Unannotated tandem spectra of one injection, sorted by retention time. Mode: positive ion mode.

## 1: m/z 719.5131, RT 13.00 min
m/z, rel. int.
73.995, 226
95.087, 222
158.961, 466
184.072, 471
198.950, 262
226.949, 466
227.955, 262
242.923, 315
311.924, 333
329.113, 240
339.294, 999
339.326, 360
340.291, 342
362.927, 244
379.915, 275
466.881, 231
577.540, 226
719.509, 595

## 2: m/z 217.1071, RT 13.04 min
m/z, rel. int.
129.400, 999
132.072, 348
172.106, 217
201.130, 382

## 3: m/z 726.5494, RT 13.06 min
m/z, rel. int.
121.097, 480
158.964, 839
162.033, 470
184.073, 460
216.924, 619
226.950, 999
233.239, 480
257.225, 460
293.289, 490
329.195, 519
366.911, 569
434.885, 539
563.547, 519
586.633, 509
624.855, 480
669.473, 849
683.495, 769
685.447, 649

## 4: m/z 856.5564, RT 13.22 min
m/z, rel. int.
137.909, 247
204.051, 266
226.952, 504
242.923, 319
362.917, 519
376.872, 276
446.496, 247
446.883, 347
446.946, 238
462.870, 266
719.507, 999
720.511, 780
729.479, 471
731.490, 333
788.550, 752
789.562, 566
790.570, 757
791.567, 390

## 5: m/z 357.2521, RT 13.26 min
m/z, rel. int.
86.876, 247
123.119, 238
136.933, 327
147.123, 266
160.107, 243
178.005, 313
198.118, 275
211.994, 383
220.933, 999
232.933, 229
264.273, 210
288.924, 341
301.349, 219
319.887, 205
331.219, 191
334.038, 238
350.861, 210
352.872, 224

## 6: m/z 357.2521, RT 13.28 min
m/z, rel. int.
126.136, 569
135.947, 511
136.931, 953
145.965, 523
154.942, 709
177.997, 895
190.963, 511
216.176, 581
220.937, 999
241.182, 546
250.932, 790
255.842, 558
288.923, 825
289.916, 627
323.160, 604
323.200, 790
348.387, 616
355.349, 558

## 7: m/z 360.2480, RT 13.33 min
m/z, rel. int.
107.086, 474
109.098, 555
154.940, 999
160.983, 484
196.004, 726
214.009, 515
232.132, 696
251.042, 666
253.870, 626
262.918, 515
278.855, 646
280.861, 525
292.908, 474
303.867, 545
304.686, 706
321.888, 494
328.877, 525
345.364, 565

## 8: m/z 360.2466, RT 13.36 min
m/z, rel. int.
125.115, 447
135.954, 552
136.932, 428
145.099, 514
163.983, 438
171.119, 999
177.998, 533
182.992, 438
196.002, 742
196.037, 619
212.003, 533
216.899, 704
221.984, 523
234.888, 447
287.763, 619
289.913, 485
309.902, 514
338.910, 723

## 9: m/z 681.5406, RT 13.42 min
m/z, rel. int.
157.038, 400
163.151, 481
441.475, 563
458.840, 309
505.518, 372
506.471, 327
521.496, 381
522.522, 336
523.510, 318
524.477, 336
525.487, 390
526.486, 372
539.785, 318
542.489, 999
543.505, 963
558.816, 381
571.822, 363
625.232, 345

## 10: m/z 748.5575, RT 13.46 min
m/z, rel. int.
184.069, 305
227.948, 200
265.258, 216
335.198, 244
448.284, 205
466.295, 222
531.431, 228
563.534, 999
564.540, 377
584.866, 216
597.507, 200
609.743, 228
610.721, 233
631.754, 216
636.773, 244
670.634, 300
694.505, 244
703.001, 272

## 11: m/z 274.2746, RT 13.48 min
m/z, rel. int.
144.931, 306
158.931, 316
158.966, 240
168.946, 214
176.896, 224
186.939, 275
198.927, 382
199.930, 311
200.969, 224
216.941, 357
220.848, 285
229.946, 250
230.930, 245
234.947, 999
235.952, 224
243.933, 260
253.959, 270
254.067, 229

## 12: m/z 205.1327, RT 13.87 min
m/z, rel. int.
46.047, 401
91.054, 519
114.913, 411
120.948, 470
121.954, 490
131.960, 450
137.037, 362
138.964, 999
141.024, 480
156.975, 460
160.943, 480
160.999, 460
164.983, 362
165.970, 598
168.929, 598
172.961, 401
174.987, 588
182.936, 431

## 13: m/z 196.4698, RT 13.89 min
m/z, rel. int.
59.993, 202
68.995, 181
82.924, 166
102.947, 166
106.991, 698
116.980, 188
120.950, 156
130.010, 213
133.112, 188
138.962, 539
152.950, 152
154.967, 223
156.970, 999
157.957, 319
168.961, 152
170.963, 163
174.978, 595
176.930, 149

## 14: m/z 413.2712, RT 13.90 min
m/z, rel. int.
130.980, 565
275.121, 500
285.877, 565
291.850, 662
292.898, 521
320.899, 543
328.236, 478
329.834, 434
330.872, 521
332.868, 999
352.872, 608
356.370, 434
356.869, 586
368.879, 652
388.890, 554
392.829, 510
396.873, 673
397.210, 467

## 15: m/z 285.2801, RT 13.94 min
m/z, rel. int.
104.915, 626
148.019, 384
173.044, 472
177.895, 384
183.908, 483
184.000, 373
201.895, 615
210.942, 384
214.947, 483
215.887, 406
220.913, 516
226.920, 450
232.942, 428
234.946, 999
242.949, 406
245.881, 417
245.941, 362
252.905, 439

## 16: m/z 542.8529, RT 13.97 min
m/z, rel. int.
199.995, 999
341.866, 671
386.475, 879
395.488, 835
399.135, 805
411.850, 686
414.859, 671
423.901, 835
424.463, 731
428.853, 850
432.838, 775
443.467, 671
445.534, 805
451.484, 879
477.873, 731
478.195, 775
499.486, 775
507.479, 805

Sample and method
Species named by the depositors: Bryozoan and Tunicates
Acquired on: maXis
Preparation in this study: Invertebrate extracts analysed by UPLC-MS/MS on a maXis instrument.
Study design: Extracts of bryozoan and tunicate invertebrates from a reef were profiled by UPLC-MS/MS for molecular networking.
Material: invertebrate extract (bryozoan or tunicate)
Method: UPLC-MS/MS, maXis
Data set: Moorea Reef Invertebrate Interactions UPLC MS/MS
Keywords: SILAC, Yeast
